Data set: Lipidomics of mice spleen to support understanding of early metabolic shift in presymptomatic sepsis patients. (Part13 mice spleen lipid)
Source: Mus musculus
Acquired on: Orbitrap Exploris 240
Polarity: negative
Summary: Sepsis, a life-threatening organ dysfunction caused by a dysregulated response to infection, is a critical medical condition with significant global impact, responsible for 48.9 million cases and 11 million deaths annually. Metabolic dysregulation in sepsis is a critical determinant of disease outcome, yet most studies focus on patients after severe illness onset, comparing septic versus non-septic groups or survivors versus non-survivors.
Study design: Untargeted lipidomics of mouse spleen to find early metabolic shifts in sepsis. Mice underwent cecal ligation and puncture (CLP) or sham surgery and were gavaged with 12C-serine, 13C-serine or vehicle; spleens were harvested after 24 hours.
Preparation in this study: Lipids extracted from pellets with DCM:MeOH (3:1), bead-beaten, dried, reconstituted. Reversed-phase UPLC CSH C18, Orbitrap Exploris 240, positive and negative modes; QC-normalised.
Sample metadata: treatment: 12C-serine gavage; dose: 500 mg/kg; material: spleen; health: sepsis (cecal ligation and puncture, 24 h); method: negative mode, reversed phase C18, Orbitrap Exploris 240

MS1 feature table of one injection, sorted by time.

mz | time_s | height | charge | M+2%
780.554 | 727 | 2.1e5 | - | -
1079.188 | 727 | 5.5e5 | 1 | 93
1028.189 | 727 | 3.9e5 | 1 | 76
893.155 | 727 | 2.3e5 | 1 | 78
1138.063 | 727 | 2.2e5 | 1 | 69
1100.089 | 728 | 3.0e5 | 1 | -
1012.201 | 729 | 9.3e5 | 1 | 62
1102.088 | 729 | 3.5e5 | 1 | 49
965.194 | 729 | 3.1e5 | - | -
967.194 | 729 | 2.6e5 | 1 | 50
1136.066 | 729 | 1.6e5 | 1 | -
727.547 | 729 | 1.3e5 | - | -
1001.171 | 729 | 2.4e5 | 1 | 105
1127.169 | 729 | 2.4e5 | 1 | 93
1092.058 | 729 | 1.7e5 | 1 | 62
1005.168 | 729 | 1.6e5 | 1 | -
702.544 | 729 | 1.5e5 | - | -
1091.062 | 729 | 1.3e5 | - | -
874.578 | 732 | 1.9e5 | 1 | 16
1025.161 | 734 | 6.0e5 | 1 | 92
303.939 | 736 | 1.7e5 | - | -
1028.157 | 737 | 3.1e5 | 1 | -
1037.096 | 753 | 4.6e5 | 1 | 56
727.547 | 753 | 3.1e5 | 1 | -
1035.100 | 753 | 3.1e5 | - | -
858.668 | 753 | 1.3e5 | - | -
1053.604 | 753 | 1.2e5 | - | -
1064.187 | 754 | 3.8e5 | 1 | 86
1007.235 | 754 | 1.9e5 | - | -
1009.234 | 754 | 1.8e5 | 1 | -
1106.139 | 754 | 1.7e5 | - | -
752.559 | 755 | 1.0e6 | 1 | 15
726.544 | 755 | 6.5e5 | - | -
1036.096 | 755 | 5.9e5 | - | -
1034.098 | 755 | 3.8e5 | - | -
834.613 | 755 | 2.4e5 | 1 | -
985.616 | 755 | 2.2e5 | 1 | -
1096.106 | 755 | 1.5e5 | - | -
1070.206 | 755 | 1.5e5 | 1 | 26
1162.053 | 755 | 1.3e5 | 1 | -
923.646 | 755 | 3.8e5 | 1 | 20
1142.144 | 755 | 1.6e5 | - | -
1104.140 | 755 | 1.5e5 | 1 | -
991.632 | 755 | 1.4e5 | - | -
845.630 | 755 | 1.2e5 | - | -
1025.161 | 756 | 4.8e5 | 1 | 93
1008.236 | 756 | 1.7e5 | - | -
1139.153 | 756 | 1.4e5 | 1 | -
833.610 | 757 | 7.8e5 | - | -
1060.157 | 757 | 1.5e5 | - | -
1040.090 | 757 | 1.8e5 | - | -
900.594 | 758 | 1.8e5 | 1 | -
1141.145 | 758 | 1.8e5 | - | -
829.643 | 759 | 2.2e5 | - | -
1053.168 | 759 | 1.3e5 | - | -
239.949 | 762 | 8.2e5 | - | -
225.897 | 762 | 7.7e5 | - | -
352.853 | 762 | 6.2e5 | - | -
231.932 | 762 | 3.1e5 | - | -
205.988 | 762 | 3.0e5 | - | -
241.946 | 762 | 2.9e5 | - | -
227.894 | 762 | 2.1e5 | - | -
313.968 | 762 | 2.0e5 | - | -
1113.120 | 762 | 1.9e5 | - | -
1072.096 | 762 | 1.6e5 | 1 | 32
420.841 | 762 | 1.3e5 | - | -
1062.065 | 763 | 1.7e5 | 1 | 50
778.575 | 764 | 1.9e5 | 1 | 20
1092.058 | 767 | 6.5e5 | 1 | 63
304.914 | 768 | 7.3e5 | - | -
1090.060 | 768 | 4.7e5 | 1 | -
341.049 | 768 | 2.7e5 | - | -
1100.088 | 768 | 9.5e5 | 1 | -
893.155 | 769 | 3.1e5 | - | -
372.901 | 769 | 1.9e5 | - | -
209.834 | 769 | 1.9e5 | - | -
1003.170 | 770 | 9.7e5 | 1 | 42
1001.171 | 770 | 8.8e5 | 1 | -
863.561 | 770 | 2.0e5 | - | -
1030.190 | 770 | 5.2e5 | - | -
221.889 | 771 | 1.5e5 | - | -
862.557 | 772 | 3.6e5 | - | -
924.528 | 772 | 2.2e5 | 1 | -
205.840 | 773 | 5.8e5 | - | -
508.876 | 773 | 1.5e5 | - | -
992.515 | 773 | 1.4e5 | 1 | 24
610.541 | 780 | 4.2e5 | 1 | 9
297.869 | 780 | 1.4e5 | - | -
627.531 | 780 | 1.3e5 | - | -
299.866 | 780 | 1.2e5 | - | -
600.513 | 781 | 1.7e5 | - | -
378.918 | 783 | 1.5e5 | - | -
1092.058 | 784 | 9.0e5 | 1 | 64
1091.060 | 784 | 5.8e5 | - | -
1110.117 | 784 | 5.8e5 | 1 | 87
1138.065 | 784 | 1.4e5 | - | -
1055.091 | 784 | 1.3e5 | 1 | 97
1037.196 | 784 | 1.3e5 | - | -
1024.178 | 784 | 1.2e5 | - | -
1003.170 | 784 | 1.1e6 | 1 | 45
1001.171 | 784 | 9.1e5 | 1 | -
1090.060 | 784 | 5.2e5 | - | -
803.105 | 784 | 2.5e5 | 1 | -
1160.052 | 784 | 2.2e5 | 1 | -
718.539 | 785 | 4.0e5 | 1 | -
1152.019 | 785 | 3.0e5 | 1 | 73
728.560 | 785 | 1.9e5 | 1 | -
1064.136 | 785 | 3.2e5 | - | -
1162.051 | 785 | 2.9e5 | 1 | 65
1150.021 | 785 | 1.8e5 | 1 | -
1038.197 | 785 | 1.4e5 | 1 | -
1088.154 | 786 | 2.7e5 | 1 | 73
220.814 | 787 | 1.3e5 | - | -
1250.105 | 787 | 1.3e5 | 1 | 104
1178.199 | 787 | 2.2e5 | - | -
1233.194 | 787 | 2.0e5 | 1 | -
1180.203 | 787 | 1.7e5 | - | -
339.200 | 788 | 2.9e5 | 1 | -
1185.734 | 788 | 2.3e5 | - | -
937.111 | 788 | 1.8e5 | - | -
926.082 | 788 | 1.6e5 | - | -
820.585 | 788 | 1.4e5 | - | -
938.109 | 789 | 2.0e5 | 1 | -
928.080 | 789 | 1.7e5 | - | -
917.186 | 789 | 1.5e5 | 1 | -
778.571 | 789 | 1.3e5 | - | -
1236.144 | 789 | 2.6e5 | - | -
1194.155 | 790 | 5.6e5 | 1 | -
776.558 | 790 | 5.2e5 | - | -
1239.142 | 790 | 5.1e5 | 1 | -
868.643 | 790 | 2.9e5 | - | -
440.889 | 790 | 2.5e5 | - | -
1218.103 | 791 | 6.0e5 | - | -
1100.113 | 791 | 6.9e5 | - | -
203.074 | 791 | 6.5e5 | - | -
1203.128 | 791 | 5.1e5 | 1 | 64
201.071 | 791 | 4.6e5 | - | -
981.117 | 791 | 4.2e5 | 1 | -
826.640 | 791 | 3.7e5 | - | -
1268.170 | 791 | 3.2e5 | - | -
1250.172 | 791 | 2.7e5 | - | -
800.625 | 792 | 9.9e5 | 1 | -
1216.104 | 792 | 5.4e5 | 1 | -
884.637 | 792 | 5.4e5 | - | -
874.512 | 792 | 5.2e5 | 1 | -
858.622 | 792 | 4.7e5 | - | -
227.494 | 792 | 4.4e5 | - | -
954.123 | 792 | 4.1e5 | 1 | -
1212.260 | 792 | 3.6e5 | 1 | 67
1214.102 | 792 | 2.6e5 | - | -
1266.173 | 792 | 2.4e5 | - | -
1063.137 | 793 | 7.1e5 | - | -
752.559 | 793 | 5.8e5 | 1 | -
1154.188 | 793 | 4.2e5 | - | -
935.110 | 793 | 4.1e5 | - | -
953.121 | 793 | 4.1e5 | - | -
1235.146 | 793 | 2.4e5 | - | -
1061.137 | 793 | 5.6e5 | 1 | -
937.111 | 793 | 5.0e5 | - | -
1229.205 | 793 | 4.6e5 | - | -
1065.133 | 793 | 3.4e5 | - | -
1185.123 | 794 | 5.2e5 | - | -
1085.219 | 794 | 5.1e5 | 1 | 72
880.528 | 794 | 4.8e5 | - | -
1238.142 | 794 | 4.5e5 | - | -
1110.116 | 794 | 3.4e5 | - | -
636.557 | 794 | 3.0e5 | - | -
1185.734 | 795 | 3.8e5 | 1 | -
992.206 | 795 | 3.2e5 | - | -
991.204 | 795 | 3.0e5 | - | -
1002.102 | 795 | 2.4e5 | 1 | -
377.273 | 795 | 1.5e5 | - | -
679.563 | 795 | 2.5e5 | - | -
653.547 | 795 | 2.0e5 | - | -
1000.099 | 795 | 1.9e5 | - | -
1085.127 | 796 | 9.9e5 | 1 | 107
662.573 | 796 | 6.9e5 | 1 | -
1381.857 | 796 | 5.7e5 | 1 | 37
764.559 | 796 | 3.8e5 | 1 | -
652.544 | 796 | 2.9e5 | - | -
1201.115 | 796 | 2.1e5 | - | -
1449.842 | 796 | 1.5e5 | - | -
1371.827 | 796 | 1.2e5 | - | -
843.661 | 797 | 7.1e5 | 1 | -
1212.157 | 797 | 2.8e5 | - | -
846.562 | 797 | 2.7e5 | 1 | -
341.049 | 797 | 1.8e5 | - | -
1221.184 | 797 | 2.4e5 | 1 | -
1355.839 | 797 | 2.0e5 | 1 | -
1161.218 | 798 | 8.3e5 | 1 | 106
794.570 | 798 | 5.6e5 | 1 | -
1223.183 | 798 | 3.1e5 | - | -
949.163 | 798 | 2.9e5 | 1 | 98
1225.178 | 798 | 1.4e5 | - | -
1030.184 | 799 | 9.7e5 | 1 | 31
857.674 | 799 | 9.2e5 | 1 | 20
1083.185 | 799 | 6.6e5 | 1 | -
820.585 | 799 | 6.1e5 | 1 | -
817.644 | 799 | 5.5e5 | 1 | 19
1290.172 | 799 | 5.4e5 | - | -
